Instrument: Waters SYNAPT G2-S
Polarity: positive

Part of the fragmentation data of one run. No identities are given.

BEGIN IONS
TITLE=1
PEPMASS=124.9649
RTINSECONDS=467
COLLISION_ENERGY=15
111.523 100
109.545 88
END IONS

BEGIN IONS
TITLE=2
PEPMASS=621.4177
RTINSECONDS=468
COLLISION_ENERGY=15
621.409 42
616.591 84
571.092 39
540.749 55
534.127 42
520.036 61
509.230 100
461.076 66
450.031 79
447.305 55
447.011 87
440.712 39
439.177 53
423.358 61
410.002 68
406.689 47
398.726 45
351.050 95
295.046 45
279.907 55
256.214 39
105.069 66
END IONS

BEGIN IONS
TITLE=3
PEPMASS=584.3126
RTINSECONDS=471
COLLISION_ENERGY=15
584.309 76
527.633 43
527.234 69
513.102 60
503.260 51
460.362 46
443.200 96
430.148 51
420.240 46
385.751 46
349.032 49
348.031 63
328.834 43
311.077 66
310.140 83
271.742 63
259.107 89
253.201 66
243.125 66
187.113 86
141.064 100
114.985 43
END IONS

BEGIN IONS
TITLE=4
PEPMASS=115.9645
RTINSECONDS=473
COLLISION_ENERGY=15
114.259 100
101.520 88
END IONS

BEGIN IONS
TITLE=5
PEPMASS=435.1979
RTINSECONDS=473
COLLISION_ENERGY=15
417.278 36
417.269 97
370.131 65
349.025 46
319.788 49
318.201 100
295.736 43
263.909 41
241.141 51
227.107 41
197.078 51
184.890 54
155.867 41
149.995 59
119.085 48
END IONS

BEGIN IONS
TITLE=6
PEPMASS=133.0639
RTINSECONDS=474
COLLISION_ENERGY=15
120.286 100
END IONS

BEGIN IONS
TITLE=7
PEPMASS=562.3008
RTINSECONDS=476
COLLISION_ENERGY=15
562.295 44
442.776 44
438.678 62
424.718 59
414.287 62
387.242 100
376.183 41
320.187 44
200.864 71
158.982 65
END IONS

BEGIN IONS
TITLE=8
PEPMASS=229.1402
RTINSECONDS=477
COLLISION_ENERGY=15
229.139 43
218.109 58
216.163 100
208.848 47
200.072 58
197.976 80
197.025 51
192.790 56
190.103 36
187.103 36
179.198 80
178.912 42
175.853 42
169.959 40
168.092 64
156.964 71
150.912 47
147.189 51
147.018 58
145.944 38
145.028 49
140.099 38
END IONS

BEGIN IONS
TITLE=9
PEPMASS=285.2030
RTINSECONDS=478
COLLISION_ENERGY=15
285.203 100
281.207 5
266.283 7
264.852 11
250.790 6
224.072 6
215.125 7
211.137 4
210.086 7
176.859 6
122.106 4
114.882 8
100.904 4
END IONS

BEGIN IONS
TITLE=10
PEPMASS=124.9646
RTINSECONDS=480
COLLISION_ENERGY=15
120.882 33
117.906 30
107.901 100
103.989 70
END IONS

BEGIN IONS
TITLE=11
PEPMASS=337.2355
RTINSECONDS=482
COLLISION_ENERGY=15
324.092 70
323.903 50
319.186 60
298.267 56
276.053 60
264.040 90
218.190 57
202.012 67
186.122 53
180.198 50
175.112 100
161.095 53
131.088 63
127.039 57
126.878 47
END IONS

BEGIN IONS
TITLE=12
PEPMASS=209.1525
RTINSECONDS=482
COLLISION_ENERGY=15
209.155 92
209.150 89
180.009 74
148.068 100
126.947 64
124.054 55
111.081 38
END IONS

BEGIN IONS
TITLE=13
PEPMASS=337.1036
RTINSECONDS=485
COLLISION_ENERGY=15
337.104 100
296.292 70
236.801 48
233.058 34
228.884 66
221.118 57
184.934 34
151.085 38
END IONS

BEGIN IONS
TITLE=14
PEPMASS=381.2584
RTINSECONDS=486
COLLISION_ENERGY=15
346.216 63
333.882 57
211.063 100
184.887 43
165.116 49
161.992 69
END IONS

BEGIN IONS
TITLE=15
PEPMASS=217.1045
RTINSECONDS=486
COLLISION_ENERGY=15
160.114 48
157.101 34
146.074 28
144.075 100
142.081 47
133.063 41
131.087 59
115.056 81
END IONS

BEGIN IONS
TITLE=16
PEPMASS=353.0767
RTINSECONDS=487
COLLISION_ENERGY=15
315.097 81
242.987 100
240.042 62
210.875 58
200.914 77
198.999 92
166.884 65
145.099 58
129.072 100
END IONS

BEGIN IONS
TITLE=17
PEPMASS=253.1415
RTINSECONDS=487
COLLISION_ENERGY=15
238.149 80
225.154 75
223.163 100
211.091 70
END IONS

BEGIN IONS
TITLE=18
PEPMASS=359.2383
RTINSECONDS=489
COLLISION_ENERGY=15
359.239 100
355.132 1
350.117 1
348.651 1
333.901 2
331.733 1
321.080 1
310.718 3
296.743 1
249.999 2
245.886 2
201.018 2
196.994 1
190.032 2
185.016 1
180.230 1
176.988 4
160.047 2
156.131 1
152.045 2
151.128 2
132.143 2
END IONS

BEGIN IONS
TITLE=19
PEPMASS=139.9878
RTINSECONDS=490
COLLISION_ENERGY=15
125.682 66
115.811 82
100.957 100
END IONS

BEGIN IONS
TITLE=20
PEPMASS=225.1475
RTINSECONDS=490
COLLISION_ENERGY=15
225.147 100
211.120 19
210.125 53
209.045 11
207.035 11
195.106 35
195.099 12
185.132 23
183.093 21
182.094 15
182.089 7
162.974 28
151.039 17
140.999 14
139.112 19
135.043 22
129.074 17
127.077 29
124.121 14
107.067 14
END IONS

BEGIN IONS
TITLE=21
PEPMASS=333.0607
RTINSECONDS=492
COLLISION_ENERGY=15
330.187 65
327.741 61
318.303 55
296.714 55
295.187 51
250.076 78
245.185 90
226.135 73
215.204 100
211.199 53
208.126 59
192.936 82
190.140 80
189.154 57
186.817 51
155.831 53
143.144 71
143.034 86
138.180 53
110.074 51
103.044 51
102.075 69
END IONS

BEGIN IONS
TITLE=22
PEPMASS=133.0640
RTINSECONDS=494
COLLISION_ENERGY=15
119.960 100
119.035 94
117.957 40
104.955 33
END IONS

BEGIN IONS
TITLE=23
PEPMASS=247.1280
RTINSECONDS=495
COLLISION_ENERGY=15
206.058 82
190.998 49
189.127 100
170.098 36
167.152 64
149.907 49
119.961 56
END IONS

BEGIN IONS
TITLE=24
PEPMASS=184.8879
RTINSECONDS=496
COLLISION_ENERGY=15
170.078 85
141.984 34
139.432 100
END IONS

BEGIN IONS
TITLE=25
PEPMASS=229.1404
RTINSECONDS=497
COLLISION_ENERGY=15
229.140 100
219.053 31
217.120 17
216.133 18
211.947 20
197.786 35
190.148 16
187.957 22
178.202 21
172.945 24
170.879 19
163.858 17
163.044 20
157.830 23
149.919 29
147.072 25
138.036 31
132.946 16
109.954 18
103.936 24
101.095 18
101.000 22
END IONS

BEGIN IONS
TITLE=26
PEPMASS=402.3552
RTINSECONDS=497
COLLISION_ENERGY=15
402.354 89
396.436 62
383.066 51
372.923 54
331.244 73
324.123 38
320.810 54
314.260 59
284.818 62
284.267 59
283.264 95
269.111 57
268.810 62
260.794 100
259.061 95
227.840 89
170.059 57
146.970 38
109.084 86
103.956 54
100.919 65
END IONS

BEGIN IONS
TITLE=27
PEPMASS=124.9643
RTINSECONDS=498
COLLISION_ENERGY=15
109.142 100
END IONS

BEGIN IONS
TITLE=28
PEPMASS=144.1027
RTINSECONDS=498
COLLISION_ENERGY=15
144.082 100
END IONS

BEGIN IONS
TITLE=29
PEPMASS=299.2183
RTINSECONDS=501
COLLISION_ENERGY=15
285.084 89
282.073 82
272.899 47
263.144 40
257.850 31
210.181 82
208.090 67
204.937 100
188.863 40
178.947 33
174.878 53
156.044 67
126.879 71
117.996 36
END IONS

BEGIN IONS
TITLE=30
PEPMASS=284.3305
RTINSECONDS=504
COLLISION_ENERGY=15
266.996 74
216.077 53
185.046 100
175.014 79
172.805 47
160.865 59
137.913 44
135.102 41
133.017 56
132.079 47
101.032 62
END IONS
